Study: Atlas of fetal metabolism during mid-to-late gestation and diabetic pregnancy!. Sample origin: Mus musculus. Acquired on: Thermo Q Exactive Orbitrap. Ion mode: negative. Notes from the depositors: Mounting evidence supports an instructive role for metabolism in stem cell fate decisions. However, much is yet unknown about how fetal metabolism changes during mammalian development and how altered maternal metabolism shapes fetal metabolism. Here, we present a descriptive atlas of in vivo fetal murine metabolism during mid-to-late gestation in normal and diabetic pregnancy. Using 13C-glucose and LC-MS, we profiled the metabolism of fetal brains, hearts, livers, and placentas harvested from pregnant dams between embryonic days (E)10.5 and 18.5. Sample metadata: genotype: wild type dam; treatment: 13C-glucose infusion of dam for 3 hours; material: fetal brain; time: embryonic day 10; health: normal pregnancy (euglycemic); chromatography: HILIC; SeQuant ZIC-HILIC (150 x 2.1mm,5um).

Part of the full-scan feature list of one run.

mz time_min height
244.9468 16.92 1.2e5
182.8641 16.92 1.2e5
138.9342 16.92 1.1e5
244.8921 16.92 1.1e5
638.7353 16.92 1.0e5
412.8312 16.92 9.6e4
700.7095 16.92 8.2e4
600.7796 16.92 7.7e4
481.8075 16.92 6.9e4
415.8361 16.92 6.6e4
532.7707 16.97 3.3e5
74.9665 16.97 3.0e5
472.8324 16.97 2.9e5
464.7624 16.97 2.9e5
344.8613 16.97 2.5e5
204.9902 16.97 2.5e5
269.8796 16.97 2.1e5
204.9029 16.97 2.1e5
450.7867 16.97 2.1e5
204.9439 16.97 1.9e5
115.9742 16.97 1.8e5
204.9224 16.97 1.7e5
204.8327 16.97 1.7e5
366.8679 16.97 1.6e5
204.9204 16.97 1.5e5
309.8720 16.97 1.4e5
375.8437 16.97 1.4e5
163.9355 16.97 1.2e5
782.6549 16.97 1.2e5
676.6905 16.97 1.1e5
390.8493 16.97 1.0e5
116.9534 16.97 1.0e5
510.7886 16.97 1.0e5
518.7955 16.97 8.9e4
284.8852 16.97 8.4e4
888.6185 16.97 8.4e4
189.9315 16.97 8.1e4
224.9211 16.97 7.7e4
97.9825 16.97 6.9e4
616.7527 16.97 6.9e4
493.7839 16.97 6.7e4
654.7081 16.97 5.9e4
72.9848 16.97 5.5e4
220.9732 16.97 5.5e4
404.8249 17.02 3.0e5
200.9025 17.02 2.9e5
426.8069 17.02 2.7e5
260.9051 17.02 2.3e5
238.8971 17.02 2.3e5
344.8224 17.02 2.2e5
384.8149 17.02 2.0e5
138.9833 17.02 1.8e5
138.9220 17.02 1.8e5
158.9490 17.02 1.7e5
156.9123 17.02 1.7e5
278.8512 17.02 1.5e5
138.8960 17.02 1.4e5
548.7448 17.02 1.4e5
440.8016 17.02 1.3e5
138.9458 17.02 1.3e5
570.7268 17.02 1.3e5
488.8072 17.02 1.3e5
238.8587 17.02 1.3e5
358.7989 17.02 1.2e5
398.7909 17.02 1.2e5
298.8610 17.02 1.1e5
322.8405 17.02 1.1e5
203.9073 17.02 1.0e5
504.7546 17.02 1.0e5
172.9248 17.02 1.0e5
182.9952 17.02 1.0e5
360.8353 17.02 9.8e4
182.9028 17.02 9.6e4
442.7809 17.02 9.5e4
534.7692 17.02 7.2e4
420.7989 17.02 7.2e4
798.6281 17.02 6.7e4
177.9304 17.02 6.2e4
572.7255 17.02 5.3e4
138.9569 17.08 1.4e5
116.9626 17.08 1.1e5
141.9724 17.08 1.1e5
282.9024 17.08 6.6e4
194.9069 17.08 5.8e4
262.9032 17.08 5.7e4
285.8744 17.08 5.2e4
218.9131 17.08 5.0e4
220.9212 17.08 4.1e4
212.9571 17.13 2.7e5
106.9924 17.13 1.8e5
116.9716 17.13 1.4e5
156.9419 17.13 1.2e5
100.9950 17.19 2.6e5
125.0030 17.19 1.1e5
116.9453 17.24 1.0e5
116.9738 17.24 8.7e4
160.9634 17.24 6.8e4
94.9916 17.30 3.1e5
469.8227 17.30 4.5e4
100.9892 17.30 3.7e4
144.9554 17.30 3.7e4
633.7517 17.30 3.6e4
182.9547 17.36 6.4e4
636.7562 17.36 4.3e4
689.7380 17.36 3.0e4
625.7642 17.36 3.0e4
182.9353 17.41 8.1e4
694.7210 17.41 2.5e4
94.9689 17.41 1.9e4
182.9796 17.41 1.7e4
501.7706 17.53 2.3e4
95.0035 17.53 2.1e4
421.8197 17.53 2.0e4
596.7417 17.53 1.9e4
535.7706 17.53 1.5e4
570.7266 17.59 6.8e4
798.6293 17.59 3.6e4
654.7092 17.59 2.9e4
159.0053 17.59 1.8e4
387.8200 17.59 1.7e4
160.9413 17.59 1.2e4
548.7456 17.65 6.4e4
692.6649 17.65 3.1e4
456.7757 17.65 2.8e4
670.6819 17.65 2.3e4
194.9480 17.65 2.3e4
449.7888 17.65 2.2e4
632.7273 17.65 2.0e4
506.7510 17.65 1.9e4
429.8060 17.65 1.9e4
572.7250 17.65 1.9e4
648.7011 17.65 1.7e4
612.7152 17.65 1.6e4
626.6925 17.65 1.6e4
509.7572 17.65 1.6e4
550.7436 17.65 1.5e4
134.9242 17.65 1.5e4
470.8121 17.65 1.3e4
406.8231 17.65 1.2e4
464.7625 17.71 1.4e5
398.7910 17.71 8.1e4
480.7366 17.71 6.7e4
564.7196 17.71 3.9e4
586.7005 17.71 3.5e4
466.7606 17.71 3.5e4
322.8408 17.71 2.9e4
360.7969 17.71 2.3e4
520.7284 17.71 2.2e4
482.7347 17.71 2.1e4
626.7193 17.71 1.9e4
526.7630 17.71 1.8e4
202.9170 17.71 1.7e4
708.6394 17.71 1.7e4
360.8358 17.71 1.6e4
444.7798 17.71 1.5e4
437.7933 17.71 1.5e4
150.9583 17.71 1.4e4
542.7360 17.71 1.4e4
285.8535 17.71 1.2e4
125.9586 17.71 1.1e4
792.6172 17.71 1.1e4
428.8052 17.71 1.0e4
142.9948 17.71 8.6e3
236.8605 17.77 2.0e5
320.8428 17.77 1.3e5
358.7989 17.77 9.9e4
420.7993 17.77 5.5e4
336.8169 17.77 5.1e4
442.7818 17.77 5.0e4
298.8611 17.77 3.2e4
504.7821 17.77 2.7e4
458.7561 17.77 2.6e4
292.8272 17.77 2.2e4
414.7654 17.77 2.2e4
400.7892 17.77 2.1e4
422.7971 17.77 1.8e4
580.6930 17.77 1.7e4
486.7852 17.77 1.5e4
382.8429 17.77 1.5e4
254.8711 17.77 1.3e4
338.8147 17.77 1.2e4
436.7727 17.77 1.2e4
482.7610 17.83 1.7e4
325.1837 17.83 1.4e4
376.7999 17.83 1.3e4
172.9160 17.89 4.8e4
156.9384 17.89 3.8e4
278.8771 17.89 3.5e4
426.7948 17.89 2.7e4
360.8257 17.89 2.6e4
298.8763 17.89 2.5e4
364.8478 17.89 2.4e4
320.8336 17.89 2.3e4
254.8623 17.89 2.0e4
256.8634 17.89 2.0e4
232.9044 17.89 1.8e4
266.0103 17.89 1.6e4
404.8400 17.89 1.6e4
324.8555 17.89 1.4e4
378.8008 17.89 1.1e4
